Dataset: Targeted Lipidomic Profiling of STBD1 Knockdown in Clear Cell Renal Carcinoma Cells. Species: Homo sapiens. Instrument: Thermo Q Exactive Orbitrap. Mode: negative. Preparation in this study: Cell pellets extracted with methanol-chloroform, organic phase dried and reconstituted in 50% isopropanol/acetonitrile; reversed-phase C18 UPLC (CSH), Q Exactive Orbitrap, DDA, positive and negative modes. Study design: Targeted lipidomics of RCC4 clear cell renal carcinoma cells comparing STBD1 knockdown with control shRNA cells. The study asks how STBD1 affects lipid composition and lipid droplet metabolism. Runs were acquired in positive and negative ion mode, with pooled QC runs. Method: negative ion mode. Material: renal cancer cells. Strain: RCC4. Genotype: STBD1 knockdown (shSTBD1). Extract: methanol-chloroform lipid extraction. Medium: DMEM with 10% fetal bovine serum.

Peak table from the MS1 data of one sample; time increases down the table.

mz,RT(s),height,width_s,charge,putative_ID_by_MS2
324.8461,2,3.9e5,10,-,
224.9084,6,5.2e5,12,-,
214.8796,7,2.4e5,12,-,
207.8364,17,2.5e5,6,-,
205.8393,17,2.4e5,6,-,
287.9036,22,1.7e5,26,-,
201.8488,26,3.3e5,22,1,
242.9056,26,2.9e5,24,-,
200.8583,28,5.5e6,22,-,
201.8585,28,1.4e6,22,-,
200.8512,28,1.3e6,22,-,
299.7764,28,9.7e5,21,-,
300.7844,28,5.7e5,21,-,
202.8571,28,3.9e5,22,-,
259.9006,28,3.9e5,22,1,
215.8456,28,3.7e5,24,-,
283.7814,28,2.1e5,19,-,
301.7845,28,2.0e5,19,-,
444.8241,28,1.7e5,22,-,
358.8262,28,1.7e5,21,-,
419.8750,28,1.6e5,19,-,
401.8809,31,2.3e5,21,-,
417.8759,33,1.2e6,21,1,
443.8235,33,5.5e5,22,-,
445.8203,33,3.7e5,22,1,
300.7766,33,2.8e5,19,-,
258.9007,35,1.8e6,22,-,
567.8296,35,3.2e5,19,-,
256.9062,35,2.1e5,22,-,
415.8815,35,1.9e5,19,1,
326.8883,36,2.4e5,21,1,
222.8404,36,2.0e5,22,-,
312.8364,38,2.1e5,22,-,
340.9403,39,6.9e5,25,1,
319.8172,43,2.1e6,6,-,
321.8141,43,1.9e6,6,-,
261.7751,43,1.0e6,6,-,
263.7722,43,9.9e5,6,-,
225.7980,43,6.9e5,5,-,
323.8113,43,6.9e5,6,-,
227.7951,43,3.8e5,6,-,
215.8682,43,1.7e5,10,-,
212.9104,44,1.7e6,6,-,
207.8363,44,1.7e6,6,-,
216.8534,44,6.2e5,9,-,
267.0735,46,2.6e7,5,1,
278.9814,46,2.1e6,5,-,
282.0844,46,9.0e5,5,-,
268.0704,46,2.6e5,5,-,
248.9604,47,5.6e6,8,-,
243.0620,47,5.6e6,5,-,
335.0611,47,1.3e6,5,-,
333.0930,47,1.2e6,5,1,
403.0463,47,7.9e5,5,-,
289.0679,47,7.7e5,5,-,
225.0612,47,7.2e5,5,-,
341.1089,47,2.9e5,6,-,
229.1554,47,2.7e5,6,-,
387.1145,47,2.6e5,5,-,
214.0482,47,2.2e5,8,-,
203.0201,47,2.2e5,5,-,
201.1239,47,2.0e5,5,-,
243.9530,47,1.9e5,16,-,
277.0737,49,4.4e6,6,1,
316.9480,49,1.9e6,4,-,
384.9355,49,1.1e6,4,-,
276.0774,49,1.0e6,4,-,
201.0376,49,1.0e6,4,-,
452.9231,49,7.4e5,4,-,
213.0489,49,6.4e5,4,-,
277.1228,49,6.0e5,4,-,
230.0643,49,5.0e5,4,-,
520.9102,49,4.9e5,4,-,
248.0539,49,4.8e5,6,-,
236.0151,49,3.9e5,4,-,
302.1013,49,3.2e5,8,-,C9H21NO8P-
343.1401,49,3.0e5,6,-,
292.9870,49,2.7e5,4,-,
242.0798,49,2.3e5,8,-,
360.9743,49,2.2e5,4,-,
217.0523,49,1.7e5,4,-,
243.9680,50,1.8e6,8,-,
270.9893,50,6.7e5,6,1,
226.9626,50,3.3e5,6,-,
468.8969,50,2.3e5,5,-,
536.8846,50,2.1e5,5,-,
400.9094,50,2.0e5,5,-,
242.0468,50,1.7e5,5,-,
332.9221,50,1.7e5,6,-,
264.9345,50,1.6e5,13,-,
242.1761,57,3.6e5,11,-,
568.1412,57,1.9e5,6,1,
299.0991,57,1.8e5,6,-,
511.2148,57,1.6e5,8,-,
265.1480,58,4.4e6,9,1,
534.2281,58,1.8e6,10,1,
420.2508,58,1.7e6,6,1,
374.2451,58,1.1e6,6,1,
513.1225,58,1.1e6,9,1,
835.3886,58,3.9e5,8,1,
459.2029,60,5.6e5,8,1,
309.1710,60,2.3e5,8,1,
449.1741,60,1.9e5,6,1,
558.1196,60,1.8e5,9,1,
342.8625,60,1.8e5,13,1,
293.1761,61,4.2e6,6,1,C17H25O4-
236.1052,61,7.9e5,6,1,
221.1544,61,4.2e5,6,-,
431.1843,61,2.5e5,6,-,
356.9144,63,2.2e6,13,1,
239.1287,63,9.2e5,6,1,
393.1015,63,3.1e5,8,1,
238.8145,63,2.3e5,13,-,
354.9200,63,2.3e5,11,1,
390.2402,63,1.9e5,6,1,
340.9404,65,1.3e6,16,1,
222.8405,65,2.3e5,19,-,
200.8585,66,1.7e6,29,-,
258.9009,68,5.7e5,30,-,
201.8587,68,4.3e5,29,1,
242.9058,68,1.7e5,19,-,
666.0604,69,3.6e5,11,1,
200.8515,73,2.3e5,22,-,
500.2791,87,2.0e5,11,1,
540.3312,108,4.8e5,10,1,
566.3466,109,3.1e5,15,1,LPC 18:1; C26H52NO7P [M+HCOO]-
573.3906,112,1.1e7,10,1,
572.3845,112,6.9e5,10,-,
641.3781,112,5.7e5,11,1,
513.3691,112,4.5e5,10,1,
478.2942,112,3.5e5,15,1,
709.3656,112,2.0e5,13,1,
599.3206,114,2.3e5,11,1,LPI 18:0; C27H53O12P [M-H]-
485.3381,116,2.7e6,11,1,
484.3318,116,1.8e5,11,-,
795.2747,119,2.2e5,16,1,
436.2840,128,4.4e5,10,1,C21H43NO6P-
568.3629,152,3.4e5,12,1,LPC 18:0; C26H54NO7P [M+HCOO]-
480.3103,160,3.3e5,11,1,
327.1274,160,2.7e5,7,1,
464.3152,184,3.4e5,12,1,C23H47NO6P-
396.2184,207,2.2e5,12,1,
465.3048,210,2.4e5,13,1,
374.1323,234,2.8e5,11,1,
355.1584,235,4.1e6,6,1,
610.3908,235,9.0e5,6,1,
356.1603,235,6.8e5,10,1,
400.1560,235,5.9e5,8,1,
293.1761,235,4.3e5,10,1,C17H25O4-
371.1531,235,2.7e5,6,1,
255.2328,235,2.2e5,6,1,
353.1639,235,2.1e5,6,-,
594.3961,235,1.7e5,10,1,
384.1612,237,2.5e5,13,1,
381.1742,245,4.3e5,11,1,
426.1721,245,2.0e5,13,1,
443.2480,318,1.9e5,11,1,
865.5032,323,3.8e5,19,-,
866.5067,328,2.1e5,19,-,
316.9480,334,2.9e5,13,1,
384.9356,334,2.6e5,13,1,
248.9605,334,2.5e5,14,1,
666.4536,334,2.2e5,6,1,
446.9062,334,2.1e5,13,1,
235.9259,334,1.8e5,9,-,
383.1897,336,1.5e6,8,1,
293.1761,336,3.8e5,11,1,C17H25O4-
402.1636,336,2.9e5,6,1,
452.9231,336,2.8e5,13,1,
378.9186,336,2.3e5,13,1,
520.9104,336,2.0e5,13,1,
514.8934,336,1.9e5,11,1,
428.1874,336,1.8e5,9,1,
915.5997,350,2.0e5,8,1,
793.5033,385,2.4e5,22,1,PG 38:6; C44H75O10P [M-H]-
819.5188,394,1.4e6,18,1,PG 40:7; C46H77O10P [M-H]-
1354.7852,394,8.8e5,8,1,
1422.7739,394,2.1e5,8,1,
887.5061,394,1.6e5,19,1,C47H77NaO12P-
1151.7058,401,8.7e5,8,1,
1219.6930,401,2.3e5,8,1,
719.5350,410,5.4e5,10,1,SM 32:1;O2; C37H75N2O6P [M+HCOO]-
907.5349,417,2.1e5,8,1,PI 40:7; C49H81O13P [M-H]-
722.4981,420,8.2e5,11,1,PC 28:0; C36H72NO8P [M+HCOO]-
745.5506,422,8.5e5,10,1,SM 34:2;O2; C39H77N2O6P [M+HCOO]-
526.4479,423,5.4e5,6,1,C31H60NO5-
516.4191,423,4.6e5,6,1,
1153.7219,423,1.9e5,8,1,
857.5189,427,5.5e5,6,1,
833.5186,428,3.4e5,15,1,PI 34:2; C43H79O13P [M-H]-
883.5345,433,2.8e6,8,1,
748.5136,433,5.7e5,16,1,
951.5218,433,3.7e5,8,1,C48H81NaO15P-
1019.5090,433,2.0e5,8,1,
716.5323,436,5.3e5,8,1,C39H74NO10-
909.5504,436,3.0e5,10,1,PI 40:6; C49H83O13P [M-H]-
706.5031,436,2.7e5,6,1,
721.5507,438,1.7e5,10,1,SM 32:0;O2; C37H77N2O6P [M+HCOO]-
859.5347,443,2.5e5,10,1,PI 36:3; C45H81O13P [M-H]-
742.5479,448,3.9e5,8,1,C41H76NO10-
732.5189,448,1.9e5,8,1,
883.5346,450,5.3e5,8,1,
733.5506,450,3.2e5,10,1,
828.5630,451,2.0e6,6,1,
896.5502,451,2.8e5,8,1,
821.5348,451,2.3e5,21,1,PG 40:6; C46H79O10P [M-H]-
747.5184,459,8.2e5,19,1,C40H77O10P [M-H]-
824.5454,459,7.7e5,11,1,PC 36:5; C44H78NO8P [M+HCOO]-
885.5500,461,6.6e5,10,1,PI 38:4; C47H83O13P [M-H]-
753.5417,466,7.3e5,11,1,
850.5607,466,5.0e5,11,1,PC 38:6; C46H80NO8P [M+HCOO]-
773.5340,468,1.7e6,29,1,C42H79O10P [M-H]-
841.5213,468,2.2e5,18,1,C43H79NaO12P-
762.5306,468,1.9e5,15,1,
1068.6685,469,1.3e6,8,1,C53H98NO20-
1136.6562,469,3.7e5,8,1,
800.5450,469,3.5e5,20,1,PC 34:3; C42H78NO8P [M+HCOO]-
1058.6398,469,2.6e5,8,1,
737.5916,472,2.8e5,8,-,
727.5629,472,1.8e5,6,-,
740.5466,474,1.6e7,8,1,
808.5345,474,2.1e6,8,1,
739.5404,474,1.2e6,7,-,
876.5210,474,9.2e5,10,1,
736.4920,474,5.4e5,8,1,PE 36:5; C41H72NO8P [M-H]-
730.5471,474,4.9e5,7,1,
944.5090,474,4.5e5,10,1,
798.5045,474,2.6e5,10,1,
720.5195,474,2.6e5,7,-,
1012.4966,474,2.1e5,10,1,
866.4922,474,1.7e5,8,-,
762.5737,475,1.8e5,8,-,
909.5500,477,1.6e6,8,1,
810.5224,479,1.6e5,8,-,
762.5070,480,1.2e6,8,1,
830.4952,480,2.3e5,8,1,
815.5537,485,1.8e6,8,1,
850.5607,485,7.9e5,11,1,PC 38:6; C46H80NO8P [M+HCOO]-
974.6033,485,7.2e5,8,1,
883.5408,485,6.9e5,8,1,
860.6103,485,3.6e5,6,1,
903.5223,485,3.2e5,10,1,C44H81NaO15P-
951.5281,485,2.9e5,8,1,
805.5246,485,1.9e5,8,1,
311.2019,485,1.7e5,26,1,
747.5661,487,8.9e6,10,1,
835.5345,487,4.3e6,10,1,PI 34:1; C43H81O13P [M-H]-
906.6162,487,3.1e6,8,1,C47H88NO15-
896.5872,487,6.0e5,8,1,C46H87NO13 [M+Cl]-
687.5438,487,3.7e5,10,1,
737.5372,489,7.0e5,8,1,
937.5803,489,2.0e5,6,-,PI 42:6; C51H87O13P [M-H]-
834.5292,490,1.0e6,10,-,
799.5499,490,6.9e5,8,-,PG 38:3; C44H81O10P [M-H]-
876.5759,490,5.7e5,11,1,PC 40:7; C48H82NO8P [M+HCOO]-
473.2826,490,4.3e5,10,1,
265.1477,490,3.7e5,7,-,
545.3463,490,3.6e5,7,-,
761.5327,490,3.6e5,8,1,C41H79O10P [M-H]-
486.2792,490,3.5e5,7,-,
738.5076,490,3.3e5,7,-,
505.3505,490,3.0e5,7,-,
530.2695,490,2.8e5,7,-,
856.5108,490,2.3e5,7,-,
861.5498,492,7.9e6,8,1,
750.5291,492,4.2e6,11,1,PC 30:0; C38H76NO8P [M+HCOO]-
760.5580,492,8.3e5,6,1,C41H78NO11-
818.5169,492,5.9e5,8,1,
929.5371,492,3.9e5,10,1,C46H83NaO15P-
772.6094,492,3.1e5,8,1,
740.5005,492,2.6e5,6,1,
236.1051,492,1.7e5,24,-,
699.4781,492,1.6e5,10,-,
885.5498,493,2.1e7,6,1,
782.6379,493,8.8e6,10,1,
953.5372,493,1.2e6,6,1,
850.6253,493,1.2e6,10,1,
293.1760,493,6.8e5,183,1,C17H25O4-
918.6132,493,4.2e5,11,1,
781.6322,493,4.2e5,8,-,
1021.5246,493,3.5e5,8,1,
722.6159,493,2.9e5,10,1,
1089.5111,493,1.8e5,8,-,
986.6004,493,1.8e5,10,1,
585.3291,495,2.0e6,8,1,
1070.6841,495,1.9e5,6,-,C53H100NO20-
886.5067,495,1.7e5,13,1,
911.5656,496,2.1e6,8,1,PI 40:5; C49H85O13P [M-H]-
561.5229,496,1.1e6,6,1,
551.4946,496,4.1e5,6,1,
659.5138,496,2.2e5,8,1,
773.5809,498,1.9e5,10,-,SM 36:2;O2; C41H81N2O6P [M+HCOO]-
554.4790,500,2.1e6,7,1,
544.4504,500,6.7e5,7,1,
776.5449,501,9.6e6,15,1,
844.5323,501,1.2e6,13,1,
912.5201,501,5.1e5,11,1,
810.5653,501,4.0e5,10,1,
766.5156,501,2.6e5,11,1,
980.5070,501,2.5e5,10,1,
760.5136,503,1.1e6,11,1,PS 34:1; C40H76NO10P [M-H]-
826.5607,505,1.6e6,11,1,
894.5478,505,2.2e5,10,1,
720.4975,506,6.1e6,8,1,C41H71NO7P-
788.4849,506,7.3e5,6,1,C42H72NNaO9P-
856.4716,506,2.3e5,8,1,
815.5059,506,1.9e5,11,1,
716.5230,506,1.7e5,15,-,
747.5182,508,1.8e6,13,1,
788.5242,508,1.6e6,10,1,
787.5322,508,4.6e5,23,-,
810.5286,508,4.4e5,10,1,
920.5634,508,2.0e5,13,1,
856.5105,508,1.8e5,10,1,C46H76NNaO10P-
580.4948,509,2.9e6,7,1,C35H66NO5-
852.5762,509,1.7e6,13,1,PC 38:5; C46H82NO8P [M+HCOO]-
570.4659,509,7.9e5,8,1,
836.5444,509,6.4e5,8,1,PS 40:5; C46H80NO10P [M-H]-
597.4854,509,2.9e5,8,-,
780.4821,509,1.9e5,6,-,
873.5490,509,1.8e5,7,-,
1420.0607,509,1.7e5,7,1,
744.5634,511,2.8e7,6,1,C41H78NO10-
734.5345,511,4.9e6,8,1,
812.5509,511,3.1e6,6,1,
761.5531,511,1.6e6,8,1,
698.5574,511,1.4e6,6,1,
746.5147,511,1.2e6,10,-,
858.5408,511,1.1e6,6,1,
908.6317,511,7.0e5,6,1,C47H90NO15-
783.5724,511,5.0e5,6,1,
880.5385,511,3.6e5,6,1,
749.5813,513,4.2e6,8,1,
878.5916,513,4.4e5,11,1,PC 40:6; C48H84NO8P [M+HCOO]-
773.5339,513,2.7e5,11,1,PG 36:2; C42H79O10P [M-H]-
817.5692,514,5.3e5,10,1,
689.5595,514,1.8e5,8,-,
802.5605,516,5.9e6,18,1,PC 34:2; C42H80NO8P [M+HCOO]-
870.5478,516,8.4e5,16,1,
938.5359,516,3.3e5,13,1,
786.5295,518,8.9e5,23,-,PS 36:2; C42H78NO10P [M-H]-
688.4922,518,8.8e5,10,1,
722.5128,518,7.7e5,8,1,C41H74NO7P [M-H]-
749.5327,518,2.1e5,16,-,
887.5657,519,3.8e6,8,1,
955.5539,519,3.9e5,8,1,C48H85NaO15P-
738.5082,521,1.1e6,8,1,PE 36:4; C41H74NO8P [M-H]-
849.5498,521,2.8e5,10,1,PI 35:1; C44H83O13P [M-H]-
770.5785,521,1.7e5,8,1,
828.5764,522,3.5e6,15,1,
896.5637,522,5.6e5,11,1,
875.5658,522,2.3e5,15,-,PI 37:2; C46H85O13P [M-H]-
761.5821,522,1.8e5,8,1,
714.5082,524,1.6e6,13,1,
775.5500,524,6.7e5,13,-,
782.4962,524,2.6e5,10,1,C40H74NNaO10P-
964.5507,524,2.2e5,10,1,
764.5219,526,3.1e6,8,1,
832.5097,526,5.1e5,6,1,
556.4946,526,3.1e5,8,-,
900.4976,526,1.9e5,6,1,
836.5807,527,4.8e5,16,1,
790.5362,527,4.7e5,6,-,
853.5795,527,4.2e5,8,-,
734.5375,527,2.2e5,13,-,
1173.7615,529,7.6e5,7,1,
206.9722,529,2.1e5,21,-,
787.5753,531,4.9e5,13,1,
934.5820,531,3.6e5,16,1,
1178.1914,531,2.4e5,10,-,
1618.1957,531,2.4e5,8,1,
576.1538,531,2.1e5,10,-,
797.5273,531,1.9e5,11,-,
574.9245,531,1.9e5,10,-,
855.5612,531,1.9e5,14,1,
1179.9976,531,1.7e5,8,-,
797.6045,532,3.4e7,11,1,
865.5917,532,2.5e6,13,1,
796.5985,532,2.0e6,11,-,
1175.7755,532,1.4e6,6,1,
1550.2088,532,6.9e5,8,1,
1499.1161,532,1.7e5,8,-,
575.5386,534,8.5e7,6,1,
746.5132,534,7.7e6,10,1,
529.5329,534,2.6e6,6,1,
674.4554,534,5.5e5,10,1,
814.5009,534,5.5e5,10,1,
1068.0590,534,4.9e5,6,1,
737.5836,534,4.1e5,11,1,
434.7822,534,2.8e5,8,-,
619.5650,534,2.7e5,10,1,
810.5649,534,2.5e5,10,1,
1500.1184,534,2.5e5,8,-,
1277.0530,534,2.2e5,6,1,
617.5493,534,2.0e5,6,1,
823.7170,534,1.9e5,10,-,
565.5098,535,8.6e6,8,1,
574.5325,535,5.9e6,8,-,
790.5617,535,2.4e6,10,1,
592.5289,535,1.5e6,8,1,
